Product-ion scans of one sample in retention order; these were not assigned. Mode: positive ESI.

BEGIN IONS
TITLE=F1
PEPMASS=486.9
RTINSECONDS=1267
72.7 4
81.6 8
132.2 5
157.0 4
184.8 5
214.7 10
216.7 6
224.7 11
263.9 6
306.1 6
312.0 7
412.8 4
453.4 10
486.9 100
END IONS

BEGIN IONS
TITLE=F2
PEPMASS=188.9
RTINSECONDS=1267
79.6 7
91.5 5
97.5 5
104.4 6
106.4 6
117.3 10
117.3 4
118.3 7
143.2 6
154.1 6
169.0 12
171.0 43
172.0 7
189.0 100
END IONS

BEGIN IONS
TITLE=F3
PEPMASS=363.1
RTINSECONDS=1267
89.6 2
91.5 100
92.4 2
106.4 2
158.9 43
176.9 2
226.7 17
251.8 2
275.9 2
293.0 3
316.1 2
335.2 2
346.2 2
361.4 2
END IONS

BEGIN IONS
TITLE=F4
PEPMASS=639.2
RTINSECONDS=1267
86.5 8
91.5 34
134.2 5
143.0 7
157.0 10
159.0 32
172.0 5
224.7 17
226.7 100
228.7 6
292.7 9
363.1 7
464.5 5
638.9 9
END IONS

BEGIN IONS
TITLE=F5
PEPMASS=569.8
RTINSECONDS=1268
57.8 5
89.6 6
91.5 72
121.2 5
157.0 8
158.9 5
158.9 15
159.9 6
226.7 100
227.7 12
294.8 9
294.8 5
363.1 11
569.4 14
END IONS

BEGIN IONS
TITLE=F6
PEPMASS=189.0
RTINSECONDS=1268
63.7 3
91.5 4
97.5 7
106.4 5
117.3 4
118.3 16
125.3 6
143.2 15
144.1 5
144.2 4
154.1 4
171.0 23
172.0 5
188.9 100
END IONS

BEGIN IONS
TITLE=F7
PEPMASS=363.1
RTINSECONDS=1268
85.6 2
91.5 100
92.5 3
93.4 2
94.5 3
157.0 2
157.9 4
159.0 34
162.0 2
183.0 4
226.7 22
251.9 2
275.4 2
304.0 2
END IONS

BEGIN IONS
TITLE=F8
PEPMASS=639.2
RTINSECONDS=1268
83.5 5
85.6 7
91.5 64
158.9 14
159.1 6
226.7 100
228.7 5
292.7 11
294.8 7
295.8 4
318.9 4
607.5 5
637.4 5
638.9 12
END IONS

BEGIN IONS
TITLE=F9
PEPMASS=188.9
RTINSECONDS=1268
54.8 5
70.7 5
90.5 6
91.5 11
105.4 5
106.4 6
116.3 8
117.3 9
118.3 13
119.3 5
145.2 6
169.0 10
171.0 50
188.9 100
END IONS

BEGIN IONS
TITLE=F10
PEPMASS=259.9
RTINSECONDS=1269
91.5 10
92.5 8
99.5 8
103.4 6
130.2 15
132.2 12
146.1 85
147.1 38
174.0 7
175.0 27
176.0 13
242.8 8
259.9 100
260.2 7
END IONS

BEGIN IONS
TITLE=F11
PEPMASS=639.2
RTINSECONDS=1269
91.5 39
92.4 4
101.5 5
157.0 10
158.9 34
224.7 12
226.7 100
244.6 5
292.7 8
293.7 4
338.3 5
636.9 5
637.4 5
638.9 6
END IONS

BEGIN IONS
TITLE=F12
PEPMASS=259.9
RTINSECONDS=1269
103.4 11
119.3 7
128.2 6
130.2 21
133.1 11
146.1 90
147.1 53
175.0 30
176.0 7
187.9 21
189.9 8
201.9 8
259.9 6
259.9 100
END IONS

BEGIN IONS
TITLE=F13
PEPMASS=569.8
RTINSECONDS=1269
65.7 5
89.6 5
91.5 41
101.5 4
133.2 4
157.0 9
158.1 6
158.9 38
174.0 6
176.9 5
224.7 16
226.7 100
244.0 4
569.4 5
END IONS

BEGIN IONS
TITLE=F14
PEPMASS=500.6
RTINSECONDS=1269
91.5 100
93.4 6
115.4 4
157.0 16
157.9 5
158.9 63
160.0 5
162.0 8
224.7 6
226.7 89
227.7 5
294.8 4
321.1 4
500.2 4
END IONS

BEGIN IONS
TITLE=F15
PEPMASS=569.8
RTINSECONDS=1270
62.7 5
91.5 58
156.9 13
158.9 22
159.9 5
175.0 5
224.7 5
226.7 100
227.7 11
292.7 6
294.8 7
312.1 5
550.0 5
569.5 5
END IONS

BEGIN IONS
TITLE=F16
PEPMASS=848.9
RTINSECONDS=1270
81.5 10
91.5 58
157.0 13
159.0 66
159.9 13
224.7 16
226.7 100
242.7 13
375.5 10
431.7 44
456.0 11
569.8 24
686.2 11
708.9 11
END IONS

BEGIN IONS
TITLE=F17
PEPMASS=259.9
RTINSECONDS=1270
104.4 11
130.2 7
133.2 17
134.2 11
146.1 62
147.1 32
159.1 7
162.0 9
175.0 28
187.9 32
188.9 12
189.9 7
259.9 8
259.9 100
END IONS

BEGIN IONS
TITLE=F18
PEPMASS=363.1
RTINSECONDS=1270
91.5 100
109.4 2
157.0 4
159.0 44
159.9 3
160.0 2
160.1 1
161.0 2
176.9 2
225.7 1
225.9 2
226.7 19
226.8 1
361.4 2
END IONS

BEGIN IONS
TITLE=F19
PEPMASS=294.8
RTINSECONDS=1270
80.6 2
91.5 100
92.5 2
121.8 2
137.2 3
157.0 20
157.9 6
158.0 3
159.0 39
160.0 5
173.0 2
226.7 9
294.9 2
295.0 2
END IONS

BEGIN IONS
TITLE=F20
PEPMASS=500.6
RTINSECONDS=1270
65.7 8
91.5 95
104.4 4
120.3 5
159.0 71
176.9 4
177.0 4
179.9 5
207.9 5
224.7 10
226.7 100
275.9 6
326.1 5
413.9 4
END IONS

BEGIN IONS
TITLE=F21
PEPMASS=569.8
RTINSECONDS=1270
59.8 2
69.7 2
91.5 36
157.0 6
158.9 16
160.0 3
162.9 3
213.9 3
224.7 10
226.7 3
226.7 100
227.7 5
315.0 4
526.5 2
END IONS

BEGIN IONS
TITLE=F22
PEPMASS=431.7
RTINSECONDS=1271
55.8 3
59.8 5
65.7 2
83.6 3
91.5 100
101.5 16
102.5 3
159.0 58
226.7 58
227.7 6
290.0 2
395.7 2
430.1 11
432.1 4
END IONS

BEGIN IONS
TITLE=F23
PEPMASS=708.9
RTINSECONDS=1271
65.7 6
81.5 7
91.5 67
157.0 18
159.0 18
224.7 6
226.7 100
292.7 22
294.8 12
363.1 8
392.3 6
429.7 7
431.7 6
708.7 7
END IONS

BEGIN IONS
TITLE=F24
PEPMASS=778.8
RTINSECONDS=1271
69.7 11
86.6 12
91.5 99
143.0 15
154.1 16
157.0 27
178.9 12
194.8 60
224.7 11
226.7 100
292.7 30
363.1 22
431.7 18
778.4 10
END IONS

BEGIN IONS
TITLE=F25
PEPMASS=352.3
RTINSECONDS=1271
57.8 6
81.5 27
81.6 100
91.5 22
94.5 11
95.5 7
108.4 11
122.3 9
136.2 6
150.1 17
158.9 7
165.1 24
166.1 7
193.9 56
END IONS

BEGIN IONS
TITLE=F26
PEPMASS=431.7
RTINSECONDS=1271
59.8 10
83.6 4
91.5 100
93.3 5
100.5 4
101.5 11
102.5 4
159.0 73
185.0 5
200.9 4
226.7 27
299.0 5
303.0 4
430.1 17
END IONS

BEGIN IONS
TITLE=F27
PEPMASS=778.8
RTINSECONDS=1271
69.7 10
91.5 100
112.4 9
135.3 9
157.0 33
158.9 22
164.9 15
178.9 15
182.9 11
194.8 41
226.7 94
292.7 24
363.1 19
778.7 10
END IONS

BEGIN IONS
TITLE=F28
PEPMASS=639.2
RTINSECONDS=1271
91.5 48
102.5 6
147.1 5
157.0 12
158.9 26
224.7 8
226.7 100
227.7 6
247.8 7
294.8 11
363.1 7
637.2 15
638.9 10
639.5 7
END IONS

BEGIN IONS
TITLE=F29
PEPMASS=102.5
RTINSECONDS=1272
46.9 4
58.8 11
59.8 37
60.3 1
60.8 3
60.8 6
60.8 4
64.7 4
72.7 5
74.7 34
75.7 4
102.5 100
END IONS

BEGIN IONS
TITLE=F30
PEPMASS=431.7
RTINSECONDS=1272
59.8 12
71.7 4
91.5 100
93.5 5
94.5 5
101.5 15
159.0 78
177.0 3
226.7 53
226.8 4
227.7 4
228.7 4
300.1 3
430.1 29
END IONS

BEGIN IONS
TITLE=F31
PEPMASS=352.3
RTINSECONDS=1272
81.5 24
81.6 100
81.6 6
91.5 16
94.5 17
122.3 10
122.3 7
136.2 12
150.1 10
158.9 7
193.9 76
194.9 13
216.7 7
316.6 6
END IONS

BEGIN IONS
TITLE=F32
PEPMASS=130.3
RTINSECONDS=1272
46.9 22
84.6 5
84.6 27
88.6 100
89.6 9
90.5 7
112.4 6
130.2 4
130.3 4
130.3 83
END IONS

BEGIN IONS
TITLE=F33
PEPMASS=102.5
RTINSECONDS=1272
58.8 12
59.8 75
60.6 4
74.7 24
102.5 100
END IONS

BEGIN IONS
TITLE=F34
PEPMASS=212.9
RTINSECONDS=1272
93.5 5
95.5 6
115.3 14
131.2 5
140.2 5
144.1 8
144.2 11
155.1 5
156.9 5
167.0 6
169.0 59
170.0 55
197.9 36
212.9 100
END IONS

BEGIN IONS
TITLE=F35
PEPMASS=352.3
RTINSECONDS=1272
81.5 15
81.6 100
91.5 27
94.5 26
95.5 12
108.4 13
122.3 9
137.2 8
150.1 11
159.0 11
165.1 10
193.9 38
194.9 8
209.9 10
END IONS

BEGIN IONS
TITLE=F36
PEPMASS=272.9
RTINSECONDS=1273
81.5 8
92.5 8
128.2 7
130.2 5
133.2 13
146.1 19
147.1 4
158.1 6
159.1 4
172.0 6
177.5 8
224.9 5
272.9 100
273.0 7
END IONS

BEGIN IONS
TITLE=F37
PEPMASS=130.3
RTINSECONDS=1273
46.9 5
63.7 12
70.7 4
74.7 6
84.6 7
88.6 100
105.4 3
130.2 12
130.3 67
END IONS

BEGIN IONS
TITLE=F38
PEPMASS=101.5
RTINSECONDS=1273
59.8 100
60.8 5
72.7 6
74.7 10
101.5 3
END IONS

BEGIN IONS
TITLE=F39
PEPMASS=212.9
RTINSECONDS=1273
73.7 6
115.3 5
121.3 5
130.2 7
140.1 6
142.2 7
144.2 14
154.1 6
155.1 13
169.0 64
170.0 41
197.9 10
198.9 14
212.9 100
END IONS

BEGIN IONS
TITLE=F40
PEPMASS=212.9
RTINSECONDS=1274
72.7 7
118.3 18
129.2 6
129.2 5
142.2 8
143.2 5
144.1 17
155.1 15
167.1 5
169.0 77
170.0 41
197.9 31
198.9 6
212.9 100
END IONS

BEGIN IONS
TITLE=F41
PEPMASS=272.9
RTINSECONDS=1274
81.5 6
102.5 9
105.4 8
116.3 5
131.2 11
146.1 5
147.1 8
159.1 32
160.1 6
172.0 7
175.0 8
255.9 7
272.9 100
273.0 6
END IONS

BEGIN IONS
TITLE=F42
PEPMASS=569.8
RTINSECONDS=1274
91.5 39
145.0 4
159.0 17
173.0 5
185.9 4
193.9 5
224.7 10
226.7 100
229.8 3
292.7 5
363.1 4
567.8 5
568.3 5
569.4 6
END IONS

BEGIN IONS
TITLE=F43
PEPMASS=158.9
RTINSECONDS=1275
51.8 6
65.7 9
77.6 6
91.5 100
115.3 6
132.2 11
159.1 5
END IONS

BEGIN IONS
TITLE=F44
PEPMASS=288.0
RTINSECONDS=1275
73.7 8
104.4 5
109.4 5
116.3 6
138.2 7
146.1 18
147.1 17
148.1 7
157.0 7
175.0 25
187.9 27
243.9 6
288.0 7
288.0 100
END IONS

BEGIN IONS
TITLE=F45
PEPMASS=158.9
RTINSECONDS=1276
65.7 23
86.6 9
91.5 100
91.5 10
95.6 3
115.3 6
132.2 4
143.2 7
END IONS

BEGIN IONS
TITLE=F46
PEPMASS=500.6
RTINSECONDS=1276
47.8 7
91.5 92
135.2 5
156.9 10
157.9 5
159.0 64
191.9 6
224.7 8
226.7 100
247.9 7
297.1 5
361.4 5
472.7 5
499.0 9
END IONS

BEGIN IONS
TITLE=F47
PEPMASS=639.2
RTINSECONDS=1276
91.5 58
139.2 5
145.0 6
156.9 11
158.1 4
159.0 14
224.7 4
226.7 100
292.7 5
294.8 5
361.5 4
495.0 4
637.2 16
638.9 8
END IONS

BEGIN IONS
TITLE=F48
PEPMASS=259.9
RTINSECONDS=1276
104.4 13
105.4 5
131.2 4
133.2 4
146.1 27
147.1 20
158.9 3
167.0 4
174.0 3
175.0 17
187.9 8
188.9 8
189.6 2
259.9 100
END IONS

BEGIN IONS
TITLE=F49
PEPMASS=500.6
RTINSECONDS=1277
91.5 90
101.5 7
126.3 4
157.0 9
158.9 100
160.0 4
203.9 5
224.7 8
226.7 4
226.7 77
228.7 5
245.9 4
292.7 6
436.1 4
END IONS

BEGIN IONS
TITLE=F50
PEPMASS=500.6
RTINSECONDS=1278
91.5 79
97.4 6
98.5 5
135.1 4
157.0 13
158.0 5
159.0 75
162.9 4
220.9 4
224.7 9
226.7 100
227.7 8
292.7 4
454.4 4
END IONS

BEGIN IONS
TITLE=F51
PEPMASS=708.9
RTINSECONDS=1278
91.5 62
141.2 6
157.0 31
158.9 26
174.0 6
185.7 6
216.7 8
224.7 10
226.7 100
227.7 12
292.7 9
294.8 8
431.7 7
708.7 9
END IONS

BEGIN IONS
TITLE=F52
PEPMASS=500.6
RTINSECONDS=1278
59.8 3
83.6 4
91.5 78
147.2 3
158.9 63
159.9 5
175.0 4
202.9 3
224.7 6
226.7 100
227.7 10
363.1 4
363.1 3
499.0 4
END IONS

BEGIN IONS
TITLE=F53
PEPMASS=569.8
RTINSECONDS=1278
91.5 61
123.3 4
156.9 10
158.9 70
197.9 5
224.7 9
226.7 100
227.7 8
231.9 4
238.9 5
274.9 4
292.7 4
361.1 4
569.4 5
END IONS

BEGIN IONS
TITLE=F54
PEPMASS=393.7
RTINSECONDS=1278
67.7 12
89.6 13
91.5 19
155.1 13
157.0 11
164.9 12
174.0 51
177.0 12
206.9 12
258.7 12
264.9 18
281.0 11
393.6 11
393.7 100
END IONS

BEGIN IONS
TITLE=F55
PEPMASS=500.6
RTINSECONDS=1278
83.5 6
83.6 4
91.5 61
101.5 4
139.1 4
146.2 9
159.0 45
170.9 5
196.9 4
225.9 4
226.7 100
227.7 5
294.8 4
314.2 4
END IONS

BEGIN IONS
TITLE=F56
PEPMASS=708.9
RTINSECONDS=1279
63.7 5
81.6 4
91.5 58
133.2 6
135.1 7
157.0 14
159.0 21
209.9 4
226.7 100
227.7 6
292.7 23
294.8 8
363.1 14
709.2 5
END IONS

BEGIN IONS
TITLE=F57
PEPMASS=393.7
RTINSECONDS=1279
69.7 10
89.6 15
91.5 19
109.4 10
132.1 10
133.2 10
144.2 11
149.1 14
150.1 10
174.0 15
255.7 11
281.0 15
282.0 9
393.7 100
END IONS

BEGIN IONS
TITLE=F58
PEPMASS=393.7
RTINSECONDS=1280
55.8 5
89.6 3
91.5 4
133.2 4
158.1 4
158.9 3
168.0 3
174.0 9
192.9 4
260.9 6
281.0 11
282.9 3
390.0 4
393.7 100
END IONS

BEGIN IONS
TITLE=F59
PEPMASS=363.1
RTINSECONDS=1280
65.7 3
91.5 100
134.2 3
146.2 2
157.0 3
158.1 2
159.0 30
159.9 2
164.9 2
207.9 2
226.7 12
305.0 2
317.1 2
361.4 2
END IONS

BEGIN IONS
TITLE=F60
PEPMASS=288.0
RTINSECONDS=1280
65.7 9
70.7 6
91.5 7
115.3 6
130.2 15
146.1 9
147.1 30
148.1 6
158.0 10
175.0 11
186.9 10
187.9 12
195.9 6
288.0 100
END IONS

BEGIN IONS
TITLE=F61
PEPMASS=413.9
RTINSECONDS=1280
88.6 10
91.5 9
102.5 10
170.9 19
181.0 12
188.9 48
240.9 11
300.0 8
301.0 62
302.0 18
303.0 11
413.5 9
413.9 69
413.9 100
END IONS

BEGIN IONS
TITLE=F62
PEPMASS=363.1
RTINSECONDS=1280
91.5 100
135.2 2
156.9 2
158.9 35
161.0 3
174.0 4
182.8 2
190.9 1
194.9 1
226.7 25
227.7 1
303.1 2
361.5 2
363.5 2
END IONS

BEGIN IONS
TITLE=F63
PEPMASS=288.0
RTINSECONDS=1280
83.5 18
104.4 8
130.2 9
140.1 5
146.1 33
147.1 32
160.1 8
162.0 6
173.0 10
175.0 19
176.0 7
187.9 15
288.0 100
288.2 5
END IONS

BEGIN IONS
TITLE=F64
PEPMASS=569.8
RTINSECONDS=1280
91.5 45
150.2 4
153.1 4
157.0 11
158.9 21
161.0 3
187.0 4
215.9 6
224.7 11
226.7 100
227.7 7
244.7 4
292.7 8
569.5 8
END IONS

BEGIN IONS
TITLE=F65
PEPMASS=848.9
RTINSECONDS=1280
81.5 12
91.5 100
129.1 11
157.0 48
159.0 25
224.7 16
226.7 76
248.9 10
292.7 22
363.1 33
394.7 10
431.7 15
568.8 10
796.0 12
END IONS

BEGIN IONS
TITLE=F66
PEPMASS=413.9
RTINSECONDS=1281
59.8 13
81.5 22
83.5 10
137.3 13
170.9 25
182.5 11
184.9 15
188.9 60
301.0 65
329.2 8
405.4 9
411.9 8
413.9 100
413.9 65
END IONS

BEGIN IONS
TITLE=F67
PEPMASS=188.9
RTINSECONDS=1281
77.6 9
91.5 24
102.4 8
115.3 11
116.3 16
117.3 19
118.3 34
119.3 7
130.2 10
144.2 10
156.1 7
170.0 10
171.0 65
189.0 100
END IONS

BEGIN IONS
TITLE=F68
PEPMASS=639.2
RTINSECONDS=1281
91.5 42
120.2 4
157.0 12
158.9 14
164.1 4
189.0 4
209.9 3
226.7 100
227.7 6
228.7 6
292.7 5
294.7 5
637.2 5
638.8 5
END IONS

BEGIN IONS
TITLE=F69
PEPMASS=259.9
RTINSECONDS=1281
77.6 5
81.6 3
105.4 5
117.3 5
118.3 12
129.2 4
130.2 5
132.2 5
146.1 77
147.1 35
174.0 5
175.0 31
187.9 18
259.9 100
END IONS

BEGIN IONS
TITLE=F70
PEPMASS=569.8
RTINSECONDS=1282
91.5 55
148.2 7
157.0 9
159.0 31
161.0 3
162.9 4
206.0 3
224.7 14
226.7 100
292.7 10
363.1 8
368.5 3
569.4 10
569.6 3
END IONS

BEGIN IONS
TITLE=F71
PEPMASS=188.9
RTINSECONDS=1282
82.6 5
89.5 7
91.5 15
92.5 7
104.4 5
106.4 4
116.3 7
118.3 19
143.2 12
155.1 5
169.0 19
170.0 8
171.0 36
188.9 100
END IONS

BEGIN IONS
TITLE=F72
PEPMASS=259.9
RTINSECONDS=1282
78.6 4
81.5 4
91.5 4
104.4 9
105.4 5
118.3 10
130.2 10
146.1 36
147.1 43
174.0 4
175.0 12
187.9 10
206.9 5
259.9 100
END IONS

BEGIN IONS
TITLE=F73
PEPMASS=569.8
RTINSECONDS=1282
91.5 50
100.5 2
157.0 12
159.0 18
224.7 4
226.7 100
252.7 3
292.7 3
294.8 4
314.1 3
361.1 2
393.6 2
527.0 2
569.4 3
END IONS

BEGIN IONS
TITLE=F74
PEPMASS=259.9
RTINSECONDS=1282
57.8 4
92.5 4
93.5 4
130.2 7
132.2 4
133.2 5
142.2 4
146.1 40
147.1 27
160.1 5
162.9 4
175.0 31
187.9 8
259.9 100
END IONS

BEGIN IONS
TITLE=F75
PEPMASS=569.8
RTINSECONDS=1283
59.8 3
91.5 52
134.2 4
157.0 6
158.9 16
173.0 3
174.0 8
224.7 5
226.7 100
227.7 4
228.7 5
286.0 3
294.8 4
441.2 3
END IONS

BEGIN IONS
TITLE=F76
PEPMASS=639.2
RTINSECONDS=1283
91.5 47
145.0 5
157.0 9
159.0 27
202.0 5
226.7 100
227.7 11
292.7 6
294.7 7
363.1 8
637.2 6
637.4 5
638.8 5
638.9 6
END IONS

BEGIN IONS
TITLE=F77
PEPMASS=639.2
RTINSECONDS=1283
91.5 41
115.3 2
157.0 3
158.9 13
200.0 2
224.7 7
226.7 100
227.7 5
228.7 3
292.7 5
323.1 2
554.9 3
638.8 5
638.9 6
END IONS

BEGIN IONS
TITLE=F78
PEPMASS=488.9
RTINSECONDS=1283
63.7 6
81.6 6
91.5 49
157.0 8
158.9 9
165.1 7
193.9 9
216.7 23
224.7 6
226.7 6
226.7 11
403.8 5
451.1 6
488.9 100
END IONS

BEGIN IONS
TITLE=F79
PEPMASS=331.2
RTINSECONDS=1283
124.3 10
135.1 10
143.0 8
143.2 12
147.1 8
151.1 7
156.1 8
158.1 8
176.9 8
231.9 8
260.9 10
331.1 9
331.2 100
331.3 7
END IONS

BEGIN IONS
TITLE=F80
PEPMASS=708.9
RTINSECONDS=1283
83.6 5
91.5 76
157.0 15
159.0 9
188.0 6
224.7 7
226.7 100
292.7 11
294.8 8
304.8 5
361.1 5
363.1 20
413.9 6
708.7 5
END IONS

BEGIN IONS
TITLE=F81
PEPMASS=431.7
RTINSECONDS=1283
59.8 4
60.8 3
91.5 99
92.4 2
101.5 26
136.2 3
156.9 6
157.9 3
159.0 100
226.7 69
227.7 3
228.7 4
430.1 11
432.1 5
END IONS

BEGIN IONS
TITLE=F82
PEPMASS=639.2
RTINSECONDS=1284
59.8 4
91.5 59
101.5 4
157.0 9
158.9 23
204.0 4
226.7 100
227.7 6
235.8 5
292.7 11
363.1 5
571.8 5
636.9 5
638.9 6
END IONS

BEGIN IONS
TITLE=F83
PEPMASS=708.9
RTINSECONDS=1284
91.5 72
157.0 30
159.0 9
164.9 5
174.0 6
226.7 100
292.7 11
294.8 8
325.1 5
363.1 8
386.5 5
498.6 6
706.6 11
708.7 5
END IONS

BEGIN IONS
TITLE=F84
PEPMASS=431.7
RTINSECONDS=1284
59.8 11
91.5 100
101.5 14
157.0 4
157.9 2
159.0 99
159.9 2
162.0 2
189.9 2
224.7 3
226.7 46
227.7 2
430.0 2
430.1 12
END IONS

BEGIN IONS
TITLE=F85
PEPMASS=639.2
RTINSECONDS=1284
59.8 4
91.5 50
148.1 4
157.0 6
159.0 20
224.7 10
226.7 100
227.9 4
292.7 8
294.8 8
362.4 4
363.1 5
638.8 7
638.9 9
END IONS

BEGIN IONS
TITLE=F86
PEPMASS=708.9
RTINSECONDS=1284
57.8 5
91.5 44
157.0 11
158.9 18
226.7 100
227.7 7
228.7 5
292.7 13
294.0 5
294.8 4
363.1 9
650.5 4
708.5 4
708.7 6
END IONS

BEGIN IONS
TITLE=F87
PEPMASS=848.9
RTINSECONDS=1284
91.5 100
135.1 14
157.0 34
159.0 22
162.9 11
164.9 8
176.0 8
226.7 87
292.7 26
294.7 19
302.0 8
363.1 37
364.4 8
431.7 31
END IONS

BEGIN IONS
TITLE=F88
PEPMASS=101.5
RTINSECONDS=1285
46.9 3
58.8 7
59.8 100
60.8 2
60.8 3
72.7 4
74.7 11
101.5 3
END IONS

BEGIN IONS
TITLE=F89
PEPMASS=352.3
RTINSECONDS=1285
81.5 29
81.6 73
82.6 10
83.6 9
91.5 24
94.5 17
95.5 12
108.4 15
122.3 16
149.0 9
150.1 11
157.0 17
165.1 16
193.9 100
END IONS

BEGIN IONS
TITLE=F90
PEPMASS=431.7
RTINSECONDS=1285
59.8 11
91.5 94
101.5 25
149.1 4
157.0 6
158.9 100
160.0 5
226.7 55
259.7 3
280.0 5
283.4 6
294.8 6
327.1 3
430.1 22
END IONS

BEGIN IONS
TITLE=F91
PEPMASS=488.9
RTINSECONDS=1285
73.7 9
81.5 10
91.5 21
130.2 10
157.0 18
159.0 11
165.1 18
193.9 7
207.9 8
216.7 8
226.7 15
292.7 7
350.3 7
488.9 100
END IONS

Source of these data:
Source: Pseudomonas aeruginosa
MS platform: timsTOF Pro
Extract: methanol
Material: bacterial cell pellet
Medium: LB medium
Time: grown to OD600 about 2
Method: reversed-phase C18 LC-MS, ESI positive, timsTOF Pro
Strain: isolate MHH16050
Data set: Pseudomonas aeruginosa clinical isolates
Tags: Pseudomonas aeruginosa
